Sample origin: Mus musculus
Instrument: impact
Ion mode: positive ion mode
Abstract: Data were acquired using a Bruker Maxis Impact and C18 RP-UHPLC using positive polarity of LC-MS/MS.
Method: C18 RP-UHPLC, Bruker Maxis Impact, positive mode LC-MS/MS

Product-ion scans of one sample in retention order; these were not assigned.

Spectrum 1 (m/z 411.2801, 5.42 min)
strong (>30%): 179.0383 286.1494 411.2769
medium (5-30%): 95.0873 123.1208 145.1030 149.1010 161.1357 171.1211 180.0451 191.1109 211.1541 213.1711 247.1730 254.1237 287.1520 303.0874 315.0881 355.2713 356.2772 395.2993 409.2666

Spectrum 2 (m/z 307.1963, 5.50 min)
strong (>30%): 149.0991
medium (5-30%): 150.1030 151.0779
weak (<5%): 95.0867 121.1039 123.1192 191.1111

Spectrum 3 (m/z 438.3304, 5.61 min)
strong (>30%): 227.1486 317.2325 335.2441 353.2534 367.2716 385.2832
medium (5-30%): 149.0984 185.1355 197.1376 209.1378 225.1689 235.1537 253.1647 259.1747 285.1898 299.2063 325.2219 336.2495 368.2723 371.2646 386.2843 403.2948

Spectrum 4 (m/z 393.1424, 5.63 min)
strong (>30%): 145.1039 179.0377 309.2644 355.2705
medium (5-30%): 133.1043 147.1188 149.1355 159.1194 161.1348 185.1362 187.1517 199.1514 201.1676 213.1673 215.1855 227.1841 287.0978 310.2677 319.2475 337.2601 356.2745 373.2813

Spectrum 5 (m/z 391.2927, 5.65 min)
strong (>30%): 145.1039 309.2640 355.2703
medium (5-30%): 107.0879 119.0881 121.1032 133.1042 147.1194 149.1352 159.1202 161.1358 187.1519 199.1521 201.1679 213.1674 215.1835 227.1839 245.1587 310.2676 319.2481 337.2597 356.2744

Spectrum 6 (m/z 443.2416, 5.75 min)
strong (>30%): 149.0986 443.2427
medium (5-30%): 133.1035 147.1182 149.1356 165.0919 175.1173 189.1304 191.1104 201.1718 203.1427 268.2695 359.1662 377.1699 399.1726 409.2646 441.2377 441.3063
weak (<5%): 119.0845 123.0568 161.1384 231.0983

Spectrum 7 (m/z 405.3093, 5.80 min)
strong (>30%): 105.0730 133.1035 135.1191 145.1039 147.1201 159.1199 161.1351 199.1535 213.1687 337.2584 355.2711 369.2869
medium (5-30%): 107.0862 119.0883 121.1046 149.1360 171.1201 173.1349 177.1312 185.1363 187.1526 370.2895

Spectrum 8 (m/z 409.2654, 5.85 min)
strong (>30%): 193.0533 409.2646
medium (5-30%): 149.0989 194.0568 211.0610 313.0786 313.1133
weak (<5%): 159.1192 407.2506

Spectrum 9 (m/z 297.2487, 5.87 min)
strong (>30%): 250.2584 280.2697
medium (5-30%): 67.0579 69.0720 79.0564 81.0728 83.0897 91.0567 93.0716 95.0875 97.1031 105.0755 107.0882 109.1033 119.0884 122.1008 133.1046 135.1205 147.1211 149.1352 262.2582 281.2727

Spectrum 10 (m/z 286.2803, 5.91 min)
strong (>30%): 238.2577 250.2571 268.2689
medium (5-30%): 81.0732 82.0673 83.0872 93.0721 95.0883 96.0858 107.0884 109.1037 121.1015 135.1186 195.1407 239.2568 251.2578 269.2709

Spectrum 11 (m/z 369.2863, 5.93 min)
strong (>30%): 145.1040 159.1197 213.1684 369.2873
medium (5-30%): 105.0715 107.0877 119.0875 131.0881 133.1046 147.1188 157.1048 161.1360 171.1193 185.1363 187.1520 199.1517 211.1518 227.1476 227.1840 241.1986 254.2084 337.2614

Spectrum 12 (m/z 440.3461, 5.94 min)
strong (>30%): 369.2868 370.2896
medium (5-30%): 159.1202 199.1530 213.1685 227.1476 227.1836 299.2644 319.2482 337.2598 387.2974 424.2825 429.2401 433.2878
weak (<5%): 115.0781 145.1037 147.1191 161.1367 231.1371 259.1744 371.2934 433.7894

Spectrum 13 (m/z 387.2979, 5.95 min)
strong (>30%): 199.1522 213.1681 369.2868
medium (5-30%): 115.0778 119.0881 131.0883 133.1040 145.1040 147.1196 157.1044 159.1202 171.1204 185.1365 209.1369 211.1523 227.1478 227.1841 239.1842 254.2081 319.2491 337.2595 370.2900

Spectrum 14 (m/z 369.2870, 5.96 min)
strong (>30%): 119.0882 133.1039 145.1042 159.1197 185.1365 199.1523 213.1684 369.2867
medium (5-30%): 105.0722 107.0879 131.0885 147.1199 157.1041 161.1362 171.1201 173.1357 187.1524 211.1532 227.1476 227.1841 239.1836 254.2074

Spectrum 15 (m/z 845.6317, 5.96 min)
strong (>30%): 369.2870 387.2979
medium (5-30%): 337.2599 370.2904 388.3013
weak (<5%): 371.2931

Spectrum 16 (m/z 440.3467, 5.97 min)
strong (>30%): 369.2866 370.2901
medium (5-30%): 159.1199 199.1520 213.1687 227.1472 227.1845 259.1749 299.2640 319.2479 337.2599 387.2965 429.2406
weak (<5%): 115.0781 133.1032 145.1044 147.1200 161.1354 231.1384 241.1993 275.2064 371.2944

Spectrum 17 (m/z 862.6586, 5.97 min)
strong (>30%): 369.2869 387.2978
medium (5-30%): 337.2602 370.2901 388.3015 405.3087 440.3466 441.3499 445.3018
weak (<5%): 371.2932 389.3044 406.3121 423.3201

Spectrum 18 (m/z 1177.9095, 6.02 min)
strong (>30%): 357.2861
medium (5-30%): 339.2754 358.2898 375.2967 785.6076
weak (<5%): 376.3005 786.6112

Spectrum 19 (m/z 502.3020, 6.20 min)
strong (>30%): 361.2791 499.3489 500.3517
medium (5-30%): 81.0721 93.0717 95.0889 107.0906 119.0877 129.0588 131.0876 133.1026 135.1199 137.0966 147.1193 149.0978 165.0945 171.1206 203.1829 269.2314 362.2842 485.3687 486.3671

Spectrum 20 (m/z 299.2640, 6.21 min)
strong (>30%): 252.2729 264.2740 282.2843
medium (5-30%): 81.0724 93.0718 95.0871 107.0879 121.0995 133.1013 253.2778 265.2818 283.2885
weak (<5%): 96.0830 105.0729 109.1042 123.1223 137.1375 141.1291 147.1203 262.2568

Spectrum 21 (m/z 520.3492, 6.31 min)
strong (>30%): 184.0762 517.3570
medium (5-30%): 104.1082 125.0049 149.0980 185.0789 192.0537 337.2822 518.3630 520.3463
weak (<5%): 107.0916 120.0826 159.1175 165.0943 205.1196 373.2326 502.3406 518.3124

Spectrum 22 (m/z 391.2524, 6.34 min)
strong (>30%): 391.2540
weak (<5%): 81.0724 147.1181 148.1239 149.0130 149.1345 165.0957 245.2281 328.1873 337.2816

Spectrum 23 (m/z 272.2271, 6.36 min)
strong (>30%): 90.0572
medium (5-30%): 81.0719 95.0872 109.1028 183.1786
weak (<5%): 67.0560 83.0876 85.1037 91.0614 123.1194

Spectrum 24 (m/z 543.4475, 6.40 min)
strong (>30%): 90.0573 272.2267
medium (5-30%): 183.1768 184.0786 273.2289 541.3235
weak (<5%): 254.2156 509.3332 511.3600 540.3054

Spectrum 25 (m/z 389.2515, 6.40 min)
strong (>30%): 81.0720 83.0878 95.0872 105.0712 109.1040 119.0882 121.1022 123.1190 131.0880 133.1037 135.1178 145.1040 147.1188 149.1341 159.1187 161.1354 335.2649 389.2477
medium (5-30%): 173.1374 302.2025

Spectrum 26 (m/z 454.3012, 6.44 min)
strong (>30%): 313.2789
medium (5-30%): 282.2856 314.2853
weak (<5%): 95.0894 149.0990 155.0132 315.2820

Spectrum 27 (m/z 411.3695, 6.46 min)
strong (>30%): 149.0988 189.1311
medium (5-30%): 93.0726 95.0876 121.1020 135.1192 150.0997 175.1135 190.1356 203.1458
weak (<5%): 105.0706 109.1031 119.0893 133.1033 135.0788 137.1360 151.0835 173.1359 174.1048 176.1240 213.1688 353.2048

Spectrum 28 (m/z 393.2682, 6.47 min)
strong (>30%): 391.2488 393.2672
weak (<5%): 147.1159 271.1209 311.1952 327.1901 345.2024

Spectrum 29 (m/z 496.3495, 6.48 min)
strong (>30%): 184.0760
medium (5-30%): 104.1085 125.0019 185.0797 313.2789 496.3490
weak (<5%): 86.0982 478.3365

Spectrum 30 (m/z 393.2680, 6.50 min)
strong (>30%): 393.2675
medium (5-30%): 161.1392 391.2531
weak (<5%): 93.0733 149.0267
